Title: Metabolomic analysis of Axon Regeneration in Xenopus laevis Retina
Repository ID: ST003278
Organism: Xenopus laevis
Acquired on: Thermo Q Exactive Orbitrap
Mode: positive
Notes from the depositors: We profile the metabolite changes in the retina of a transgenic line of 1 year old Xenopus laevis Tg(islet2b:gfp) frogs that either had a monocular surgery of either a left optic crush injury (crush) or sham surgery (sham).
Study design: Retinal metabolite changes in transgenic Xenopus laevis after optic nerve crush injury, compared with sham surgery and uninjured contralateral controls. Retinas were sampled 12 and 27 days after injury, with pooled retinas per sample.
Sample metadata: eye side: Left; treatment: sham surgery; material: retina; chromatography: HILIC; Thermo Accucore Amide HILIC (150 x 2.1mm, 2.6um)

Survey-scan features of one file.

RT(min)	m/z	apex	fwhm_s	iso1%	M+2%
12.99	227.125	1.2e5	5	-	-
12.99	346.309	1.2e5	4	29	-
13.05	83.061	5.9e5	4	-	-
13.06	144.982	2.4e5	4	-	-
13.12	105.110	1.3e6	4	4	-
13.12	83.061	1.2e6	4	-	-
13.12	113.107	1.1e6	4	-	-
13.12	332.330	1.1e6	4	26	-
13.12	298.309	1.0e6	4	19	2
13.12	273.166	8.9e5	4	11	-
13.12	304.299	8.8e5	4	20	-
13.12	102.128	8.6e5	4	8	-
13.12	282.315	8.2e5	4	20	-
13.12	256.299	8.0e5	4	19	-
13.12	352.181	7.4e5	4	23	-
13.12	79.990	5.5e5	4	-	-
13.12	279.092	5.4e5	4	22	-
13.12	75.100	5.4e5	4	-	-
13.12	300.325	4.4e5	3	22	-
13.12	313.197	3.9e5	4	17	-
13.12	167.154	3.8e5	4	11	-
13.12	324.150	3.8e5	4	21	-
13.12	111.092	3.3e5	4	-	-
13.12	353.144	3.2e5	4	-	-
13.12	146.117	3.2e5	4	8	-
13.12	217.104	3.1e5	4	-	-
13.12	95.061	3.0e5	4	-	-
13.12	263.088	2.9e5	4	-	-
13.12	106.046	2.8e5	4	-	-
13.12	118.123	2.7e5	4	-	-
13.12	360.361	2.5e5	4	21	-
13.12	203.175	2.4e5	4	15	-
13.12	337.145	2.2e5	4	-	-
13.12	100.112	2.2e5	4	-	-
13.12	255.156	2.2e5	4	-	-
13.12	87.100	2.1e5	4	-	-
13.12	196.205	2.1e5	4	15	-
13.12	261.130	2.0e5	4	-	-
13.12	103.095	1.8e5	4	-	-
13.12	296.294	1.8e5	4	21	-
13.12	104.109	1.7e5	14	-	-
13.12	97.076	1.7e5	4	-	-
13.12	215.125	1.6e5	4	-	-
13.12	305.156	1.5e5	4	-	-
13.12	277.113	1.5e5	4	21	-
13.12	130.159	1.5e5	4	-	-
13.12	331.208	1.5e5	4	-	-
13.12	81.045	1.4e5	4	-	-
13.12	346.309	1.4e5	4	30	-
13.12	104.109	1.3e5	3	-	-
13.12	132.102	1.2e5	4	-	-
13.12	312.289	1.2e5	4	16	-
13.19	86.097	9.1e5	3	-	-
13.19	113.107	4.3e5	5	-	-
13.19	87.092	2.2e5	5	-	-
13.19	115.123	1.2e5	4	-	-
13.25	132.102	1.6e6	4	7	12
13.25	277.113	1.4e6	4	22	-
13.25	103.095	1.4e6	4	-	-
13.25	146.980	1.3e6	4	-	-
13.25	111.092	1.3e6	4	-	-
13.25	100.112	1.2e6	4	-	-
13.25	130.159	1.2e6	4	1	-
13.25	337.145	1.2e6	4	20	-
13.25	95.061	1.1e6	4	-	-
13.25	346.309	1.1e6	4	26	-
13.25	196.205	1.1e6	4	12	-
13.25	116.107	1.1e6	4	-	-
13.25	312.289	1.1e6	4	17	-
13.25	215.125	1.0e6	4	11	-
13.25	261.130	9.7e5	4	-	-
13.25	155.144	9.7e5	4	-	-
13.25	153.138	9.6e5	4	-	-
13.25	255.156	9.1e5	5	9	-
13.25	125.107	8.9e5	4	-	-
13.25	119.118	8.9e5	4	-	-
13.25	270.278	8.6e5	4	14	-
13.25	305.156	8.5e5	4	17	-
13.25	182.190	8.2e5	4	-	-
13.25	331.208	7.9e5	4	18	-
13.25	81.045	7.5e5	4	-	-
13.25	139.123	7.5e5	4	-	-
13.25	123.079	7.3e5	4	-	-
13.25	576.409	7.2e5	4	31	-
13.25	330.314	7.0e5	5	-	-
13.25	318.291	6.9e5	4	16	43
13.25	318.278	6.9e5	4	26	-
13.25	493.312	6.8e5	4	20	-
13.25	280.299	6.8e5	5	-	-
13.25	296.242	6.8e5	4	19	-
13.25	226.951	6.7e5	5	-	-
13.25	228.268	6.7e5	4	-	-
13.25	620.435	6.7e5	4	24	-
13.25	240.180	6.7e5	4	-	-
13.25	532.383	6.7e5	4	25	-
13.25	193.133	6.6e5	4	-	-
13.25	371.091	6.5e5	4	25	-
13.25	97.076	6.4e5	4	-	-
13.25	308.242	6.3e5	4	13	-
13.25	302.283	6.3e5	4	22	-
13.25	114.128	6.2e5	4	-	-
13.25	597.338	5.9e5	4	37	-
13.25	254.283	5.6e5	4	-	-
13.25	336.273	5.6e5	4	-	-
13.25	349.182	5.4e5	5	-	-
13.25	314.304	5.4e5	4	-	-
13.25	342.336	5.0e5	5	16	-
13.25	641.364	5.0e5	5	45	-
13.25	222.169	5.0e5	4	-	-
13.25	106.046	4.9e5	4	-	-
13.25	581.364	4.9e5	5	21	-
13.25	116.143	4.9e5	4	-	-
13.25	94.065	4.9e5	5	-	-
13.25	537.338	4.8e5	4	39	-
13.25	160.133	4.7e5	5	-	-
13.25	553.312	4.7e5	5	34	-
13.25	108.081	4.6e5	4	-	-
13.25	122.096	4.5e5	4	-	-
13.25	233.201	4.4e5	4	-	-
13.25	664.461	4.4e5	4	46	-
13.25	250.201	4.3e5	4	-	-
13.25	141.138	4.3e5	4	-	-
13.25	393.208	4.2e5	5	-	-
13.25	326.377	4.2e5	5	-	-
13.25	158.154	4.1e5	4	-	-
13.25	348.325	4.0e5	4	-	-
13.25	268.211	3.9e5	4	-	-
13.25	242.283	3.9e5	5	-	-
13.25	685.391	3.8e5	4	38	-
13.25	708.487	3.8e5	4	34	-
13.25	114.111	3.8e5	5	-	-
13.25	205.190	3.7e5	4	-	-
13.25	488.357	3.7e5	4	22	-
13.25	344.227	3.6e5	5	-	-
13.25	365.156	3.6e5	5	-	-
13.25	625.390	3.6e5	5	51	-
13.25	127.123	3.5e5	5	-	-
13.25	251.185	3.5e5	4	-	-
13.25	172.169	3.4e5	5	-	-
13.25	387.086	3.3e5	5	-	-
13.25	449.286	3.3e5	4	-	-
13.25	509.286	3.3e5	4	-	-
13.25	388.253	3.3e5	5	-	-
13.25	272.294	3.2e5	5	-	-
13.25	212.149	3.1e5	4	-	-
13.25	495.089	3.1e5	5	29	-
13.25	270.315	3.1e5	5	20	-
13.25	150.127	3.0e5	5	-	-
13.25	409.182	3.0e5	5	-	-
13.25	294.278	3.0e5	5	-	-
13.25	405.052	2.9e5	4	-	-
13.25	144.138	2.8e5	5	-	-
13.25	106.065	2.8e5	4	-	-
13.25	374.340	2.8e5	5	-	-
13.25	312.362	2.8e5	5	-	-
13.25	186.185	2.8e5	5	-	-
13.25	81.988	2.6e5	4	-	-
13.25	350.166	2.6e5	5	-	-
13.25	340.320	2.6e5	5	-	-
13.25	200.200	2.6e5	5	-	-
13.25	136.112	2.6e5	5	-	-
13.25	188.164	2.6e5	4	-	-
13.25	242.925	2.5e5	5	-	-
13.25	242.247	2.5e5	5	-	-
13.25	321.130	2.5e5	5	-	-
13.25	301.074	2.5e5	5	-	-
13.25	132.003	2.4e5	6	-	-
13.25	425.286	2.4e5	4	-	-
13.25	342.101	2.4e5	5	-	-
13.25	368.424	2.4e5	5	-	-
13.25	228.232	2.4e5	5	-	-
13.25	729.416	2.4e5	5	-	-
13.25	479.094	2.4e5	5	-	-
13.25	669.417	2.3e5	5	46	-
13.25	128.143	2.3e5	7	-	-
13.25	169.169	2.3e5	5	-	-
13.25	214.216	2.3e5	6	-	-
13.25	432.279	2.3e5	5	-	-
13.25	587.273	2.3e5	5	-	-
13.25	193.181	2.2e5	5	-	-
13.25	631.299	2.2e5	6	-	-
13.25	91.054	2.2e5	5	-	-
13.25	121.974	2.1e5	8	-	-
13.25	155.154	2.1e5	5	-	-
13.25	277.104	2.1e5	7	-	-
13.25	328.232	2.1e5	5	-	-
13.25	120.081	2.1e5	5	-	-
13.25	444.331	2.1e5	5	-	-
13.25	310.273	2.1e5	5	-	-
13.25	75.094	2.0e5	4	-	-
13.25	202.180	2.0e5	5	-	-
13.25	166.107	2.0e5	5	-	-
13.25	437.234	1.9e5	5	-	-
13.25	278.232	1.9e5	4	-	-
13.25	713.443	1.9e5	5	-	-
13.25	388.392	1.9e5	5	-	-
13.25	497.234	1.9e5	5	-	-
13.25	328.320	1.9e5	5	-	-
13.25	405.260	1.9e5	7	-	-
13.25	195.122	1.9e5	5	-	-
